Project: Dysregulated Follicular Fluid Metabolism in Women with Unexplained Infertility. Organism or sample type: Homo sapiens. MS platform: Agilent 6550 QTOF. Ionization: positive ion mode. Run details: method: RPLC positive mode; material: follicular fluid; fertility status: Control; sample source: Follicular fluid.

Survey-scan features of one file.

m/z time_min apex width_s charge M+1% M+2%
142.120 2.19 6.1e3 68 - - -
138.089 2.19 4.1e3 141 - - -
163.046 2.19 3.5e3 22 - - -
224.125 2.19 2.5e3 32 - - -
126.053 2.19 1.9e3 62 - - -
126.099 2.19 1.8e3 37 - - -
151.048 2.19 1.3e3 25 - - -
152.051 2.19 1.1e3 45 - - -
217.013 2.19 1.0e3 183 - - -
112.976 2.19 9.0e2 51 - - -
189.018 2.19 8.2e2 58 - - -
127.084 2.19 7.9e2 28 - - -
223.098 2.19 7.0e2 33 - - -
273.093 2.19 6.6e2 50 - - -
277.115 2.19 6.1e2 24 - - -
342.135 2.19 5.8e2 32 - - -
177.067 2.26 7.9e3 316 - - -
151.083 2.26 2.3e3 53 - - -
229.140 2.26 1.9e3 39 - - -
162.051 2.26 1.7e3 65 - - -
178.082 2.26 1.6e3 32 - - -
271.111 2.26 1.6e3 40 - - -
254.157 2.26 1.6e3 30 - - -
151.037 2.26 1.2e3 28 - - -
269.134 2.26 1.2e3 58 - - -
131.067 2.26 1.1e3 45 - - -
190.045 2.26 1.1e3 54 - - -
177.126 2.26 1.0e3 38 - - -
207.075 2.26 9.7e2 48 - - -
211.018 2.26 9.1e2 140 - - -
260.151 2.26 8.9e2 19 - - -
141.099 2.26 7.9e2 30 - - -
298.093 2.26 7.3e2 23 - - -
275.045 2.26 7.1e2 43 - - -
287.049 2.26 6.3e2 36 - - -
235.072 2.26 5.9e2 37 - - -
243.079 2.26 4.9e2 20 - - -
257.099 2.26 4.8e2 40 - - -
174.146 2.33 5.5e3 23 1 15 -
189.157 2.33 5.3e3 32 - - -
143.079 2.33 4.3e3 30 - - -
194.080 2.33 4.0e3 36 - - -
213.120 2.33 2.9e3 40 - - -
168.062 2.33 2.6e3 34 - - -
146.079 2.33 2.5e3 28 - - -
290.156 2.33 2.4e3 33 1 23 -
211.085 2.33 1.5e3 35 - - -
313.159 2.33 1.5e3 36 - - -
150.110 2.33 1.5e3 46 - - -
167.082 2.33 1.4e3 32 - - -
140.069 2.33 1.4e3 61 - - -
180.066 2.33 1.3e3 67 - - -
165.097 2.33 1.2e3 14 - - -
184.096 2.33 1.1e3 82 - - -
283.152 2.33 9.5e2 34 - - -
204.005 2.33 9.2e2 80 - - -
202.141 2.33 8.6e2 28 - - -
228.123 2.33 8.4e2 41 - - -
286.126 2.33 8.1e2 32 - - -
304.171 2.33 7.7e2 43 - - -
207.079 2.33 7.7e2 28 - - -
255.119 2.33 7.4e2 43 - - -
110.096 2.33 7.2e2 37 - - -
240.079 2.33 6.8e2 54 - - -
300.149 2.33 6.7e2 40 - - -
292.207 2.33 5.9e2 32 - - -
136.037 2.37 2.0e4 32 1 14 -
245.125 2.37 5.6e3 55 1 28 -
108.043 2.37 4.5e3 32 1 12 -
301.046 2.37 3.4e3 38 - - -
203.079 2.37 2.1e3 32 - - -
267.166 2.37 1.9e3 49 - - -
190.081 2.37 1.6e3 71 - - -
141.065 2.37 1.2e3 54 - - -
122.095 2.37 1.1e3 46 - - -
323.092 2.37 9.4e2 44 - - -
200.161 2.37 8.7e2 63 - - -
178.031 2.37 8.1e2 70 - - -
271.234 2.37 8.0e2 58 - - -
140.107 2.37 7.8e2 60 - - -
289.100 2.37 7.7e2 28 - - -
191.082 2.37 7.3e2 63 - - -
208.095 2.37 6.6e2 57 - - -
238.105 2.37 6.4e2 34 - - -
212.126 2.37 6.2e2 43 - - -
154.048 2.43 1.5e4 32 1 12 -
100.079 2.43 6.1e3 50 - - -
275.106 2.43 3.4e3 79 - - -
178.120 2.43 2.8e3 51 - - -
174.110 2.43 2.0e3 50 - - -
149.067 2.43 1.8e3 42 - - -
165.088 2.43 1.5e3 41 - - -
245.155 2.43 1.4e3 32 - - -
199.139 2.43 1.2e3 50 - - -
164.071 2.43 1.1e3 37 - - -
311.143 2.43 8.3e2 40 - - -
223.132 2.43 8.0e2 52 - - -
191.078 2.43 7.8e2 87 - - -
337.119 2.43 7.7e2 38 - - -
281.134 2.43 7.4e2 37 - - -
229.048 2.43 6.5e2 28 - - -
125.022 2.43 6.3e2 116 - - -
259.161 2.43 5.3e2 28 - - -
295.112 2.43 4.8e2 44 - - -
187.091 2.49 9.7e3 38 - - -
201.070 2.49 5.7e3 113 - - -
218.172 2.49 5.6e3 32 1 17 -
200.125 2.49 2.5e3 57 - - -
108.066 2.49 1.8e3 40 - - -
227.127 2.49 1.8e3 51 - - -
134.068 2.49 1.3e3 77 - - -
172.013 2.49 1.3e3 75 - - -
177.109 2.49 1.3e3 67 - - -
101.094 2.49 1.1e3 109 - - -
253.005 2.49 9.6e2 43 - - -
174.054 2.49 8.5e2 115 - - -
251.048 2.49 8.0e2 77 - - -
265.107 2.49 7.8e2 40 - - -
214.140 2.49 7.5e2 23 - - -
276.175 2.49 7.4e2 39 - - -
173.012 2.49 7.3e2 47 - - -
179.027 2.49 6.6e2 41 - - -
283.110 2.49 6.3e2 13 - - -
333.270 2.49 5.1e2 28 - - -
132.100 2.54 1.4e4 37 - - -
145.047 2.54 1.2e4 36 - - -
143.116 2.54 1.0e4 44 - - -
173.126 2.54 4.2e3 70 - - -
209.075 2.54 1.1e3 45 - - -
155.067 2.54 9.1e2 34 - - -
154.122 2.54 8.0e2 53 - - -
317.016 2.54 7.8e2 38 - - -
291.137 2.54 7.4e2 28 - - -
200.091 2.54 6.2e2 54 - - -
244.150 2.54 5.2e2 62 - - -
141.050 2.59 1.1e3 32 - - -
178.067 2.59 9.4e2 25 - - -
193.088 2.59 7.9e2 48 - - -
244.113 2.59 7.0e2 44 - - -
100.075 2.65 6.0e3 27 - - -
198.999 2.65 4.2e3 240 - - -
223.046 2.65 9.4e2 26 - - -
260.146 2.65 5.5e2 25 - - -
190.030 2.69 1.8e3 52 - - -
218.020 2.69 1.4e3 180 - - -
101.018 2.69 1.2e3 79 - - -
253.154 2.69 7.1e2 32 - - -
113.077 2.69 6.7e2 14 - - -
335.032 2.69 5.4e2 26 - - -
206.078 2.69 5.2e2 45 - - -
137.130 2.69 4.4e2 38 - - -
118.121 2.72 1.2e4 48 1 9 -
109.063 2.72 2.1e3 63 - - -
100.111 2.72 2.1e3 55 - - -
251.157 2.72 1.0e3 56 - - -
211.132 2.72 7.8e2 52 - - -
339.003 2.72 5.8e2 35 - - -
110.099 2.72 5.7e2 30 - - -
165.029 2.78 1.1e4 72 - - -
132.971 2.78 1.0e4 332 - - -
139.050 2.78 1.1e3 26 - - -
169.129 2.78 8.7e2 57 - - -
239.970 2.78 8.0e2 44 - - -
230.099 2.78 7.3e2 22 - - -
131.160 2.78 6.3e2 30 - - -
181.093 2.83 6.4e3 39 - - -
158.115 2.83 3.7e3 91 - - -
187.007 2.83 1.2e3 53 - - -
161.037 2.83 1.2e3 98 - - -
353.101 2.83 6.7e2 65 - - -
147.980 2.83 5.6e2 22 - - -
103.037 2.83 4.4e2 21 - - -
315.010 2.87 3.4e3 175 - - -
190.141 2.87 2.5e3 72 - - -
180.136 2.87 2.3e3 62 - - -
239.049 2.87 1.0e3 175 - - -
279.126 2.87 5.3e2 29 - - -
211.043 2.87 4.7e2 20 - - -
357.056 2.87 4.1e2 13 - - -
216.086 2.87 4.0e2 21 - - -
198.127 2.90 3.0e3 74 - - -
316.010 2.90 9.2e2 132 - - -
173.048 2.90 8.4e2 12 - - -
143.035 2.90 6.0e2 19 - - -
240.176 2.90 5.9e2 19 - - -
103.954 2.90 4.1e2 24 - - -
112.111 2.96 1.0e3 41 - - -
210.113 2.96 8.2e2 45 - - -
189.031 2.96 8.0e2 25 - - -
216.156 2.96 6.4e2 24 - - -
319.129 2.96 6.0e2 12 - - -
146.026 2.96 5.2e2 20 - - -
105.036 3.00 2.5e3 44 - - -
263.130 3.00 5.8e2 30 - - -
250.146 3.00 5.1e2 12 - - -
171.981 3.00 4.6e2 22 - - -
128.068 3.02 1.5e3 85 - - -
231.133 3.02 7.9e2 35 - - -
169.034 3.02 7.6e2 30 - - -
202.997 3.02 6.1e2 22 - - -
